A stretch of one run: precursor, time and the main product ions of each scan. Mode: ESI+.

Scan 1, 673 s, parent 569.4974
strong (>30%): 255.0862 319.1682 337.2525 550.2346 551.2184 553.2695 554.2429
medium (5-30%): 338.1562 371.1791 552.2944

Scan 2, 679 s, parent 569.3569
strong (>30%): 255.0462 319.2504 337.1855 371.1840 550.2558 551.2811 552.3433 553.2831
medium (5-30%): 459.1928 561.2668

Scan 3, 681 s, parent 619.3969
strong (>30%): 437.1886 438.2773 499.3216 500.2781 600.3541 601.3045 602.2589 603.2847 610.7700 617.3824

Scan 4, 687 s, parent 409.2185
strong (>30%): 267.1665
medium (5-30%): 211.1485 213.1134 268.1551 269.1356 309.1670 321.1656 335.1259 389.2109 391.2675

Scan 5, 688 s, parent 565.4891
strong (>30%): 315.1870 317.1969 333.2153 335.2269
medium (5-30%): 273.0747 527.3710 528.2789 546.9435 547.3211 549.2086

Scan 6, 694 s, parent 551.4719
strong (>30%): 447.3247 448.3141 449.3043 491.3007
medium (5-30%): 337.2235 338.2108 419.2767 433.2936 450.3132 492.2571

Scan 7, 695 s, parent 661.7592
strong (>30%): 336.0962 367.2141 549.2260 643.3995 644.3724
medium (5-30%): 293.1594 349.2176 365.2230 385.2542 449.2103

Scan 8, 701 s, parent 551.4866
strong (>30%): 337.2287 447.3218 448.3080 449.3245 491.2836
medium (5-30%): 319.2536 338.2210 405.2480 450.3612 492.2463

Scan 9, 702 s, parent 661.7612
strong (>30%): 367.2051 551.2530 607.2637 642.2537 643.3267
medium (5-30%): 365.1843 495.1882 549.3002 644.2568 645.0965

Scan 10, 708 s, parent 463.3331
strong (>30%): 240.9999 444.2863
medium (5-30%): 351.1478 371.1789 415.1157 431.4926 433.8654 443.2276 445.3135 456.2425

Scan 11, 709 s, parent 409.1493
strong (>30%): 267.1656 389.2352 391.2557
medium (5-30%): 211.1472 265.1888 268.1307 283.1554 307.1814 321.1591 392.2720

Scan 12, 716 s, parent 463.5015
strong (>30%): 317.1966 355.2297 427.2301 444.2043 445.2499 446.2300 447.2797
medium (5-30%): 241.0486 311.1667 386.3022

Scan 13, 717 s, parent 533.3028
strong (>30%): 317.1662 514.2575 515.3049 516.2715 517.2759 531.3379
medium (5-30%): 310.1065 445.2253 463.2410 513.3333

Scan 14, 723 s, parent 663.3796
strong (>30%): 367.2423 385.2252 645.3486
medium (5-30%): 279.2206 295.2333 297.2123 349.2048 368.2174 483.2141 646.3773

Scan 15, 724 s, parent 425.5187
strong (>30%): 407.2430 408.2144
medium (5-30%): 189.1160 231.1454 310.1642 379.2872 389.2621 397.2443 409.2643
weak (<5%): 193.1697

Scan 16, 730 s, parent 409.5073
strong (>30%): 211.1330 269.1876
medium (5-30%): 199.1366 212.0910 225.1131 245.1063 251.1747 267.1492 270.1344 391.2392

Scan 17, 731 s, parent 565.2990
strong (>30%): 221.0834 333.1966 335.1913
medium (5-30%): 317.2658 318.2012 334.1652 403.2018 461.2191 463.2175 548.4188

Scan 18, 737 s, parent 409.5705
strong (>30%): 211.1414 269.1628 391.2705
medium (5-30%): 212.1820 241.1671 251.2059 267.1753 270.1725 285.1223 392.3154

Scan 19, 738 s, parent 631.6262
strong (>30%): 317.1887 319.1999 335.1830 337.1909
medium (5-30%): 318.1984 320.2130 336.1748 338.1694 612.3135 613.3705

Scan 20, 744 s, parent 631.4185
strong (>30%): 317.1994 318.1901 335.2070 336.1665
medium (5-30%): 319.1688 333.1919 337.2132 611.3329 612.3859 613.3157

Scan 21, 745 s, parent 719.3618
strong (>30%): 317.1817 425.2105 701.3953
medium (5-30%): 318.1702 426.2724 576.4720 673.3733 691.3686 699.3091 700.3254

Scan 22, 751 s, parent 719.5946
strong (>30%): 701.4230 702.3970
medium (5-30%): 317.2029 335.2350 407.2855 485.2754 576.4497 691.4034 692.4401 699.3747

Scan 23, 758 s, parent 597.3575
strong (>30%): 195.0304 209.0702 317.1829 349.2079 367.2439 409.2358
medium (5-30%): 335.2310 351.2374 365.1909 479.2363

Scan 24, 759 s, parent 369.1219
strong (>30%): 322.2086 324.2124 325.1544 327.1735 349.1463 350.3257 351.2086
medium (5-30%): 311.2840 345.4082 362.0223

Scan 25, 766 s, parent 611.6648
strong (>30%): 299.1680 333.1730 335.1945
medium (5-30%): 297.1212 300.1553 301.2033 317.1708 334.2043 336.1585 337.2055

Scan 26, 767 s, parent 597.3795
strong (>30%): 195.0536 209.1189 299.1899 317.1967 335.1678 349.2012 367.1959 580.2415 581.3081 595.3400

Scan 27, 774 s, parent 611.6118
strong (>30%): 297.1578 299.1562 301.1782 333.1888 335.2069 592.4997
medium (5-30%): 315.1511 316.1898 593.4224 594.1533

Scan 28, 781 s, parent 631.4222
strong (>30%): 317.1971 337.1906 353.2102
medium (5-30%): 318.1580 319.1840 335.2226 338.1733 354.1949 612.3238 613.2990

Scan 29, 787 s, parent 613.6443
strong (>30%): 335.2040
medium (5-30%): 317.2278 336.2076 337.2321

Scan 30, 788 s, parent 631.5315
strong (>30%): 317.1641 319.2050 335.1924 353.2095 613.3432
medium (5-30%): 318.1794 333.1890 336.2529 614.4343 615.3850

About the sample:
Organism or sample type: Fungi
Instrument: amaZon X
Preparation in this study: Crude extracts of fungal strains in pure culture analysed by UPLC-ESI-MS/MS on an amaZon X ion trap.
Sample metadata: material: crude extract of pure fungal culture; setting: root endosphere isolate; method: UPLC-ESI-MS/MS, amaZon X
Title: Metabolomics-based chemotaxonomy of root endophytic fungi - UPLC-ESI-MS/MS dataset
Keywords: Endophytes, Fungi
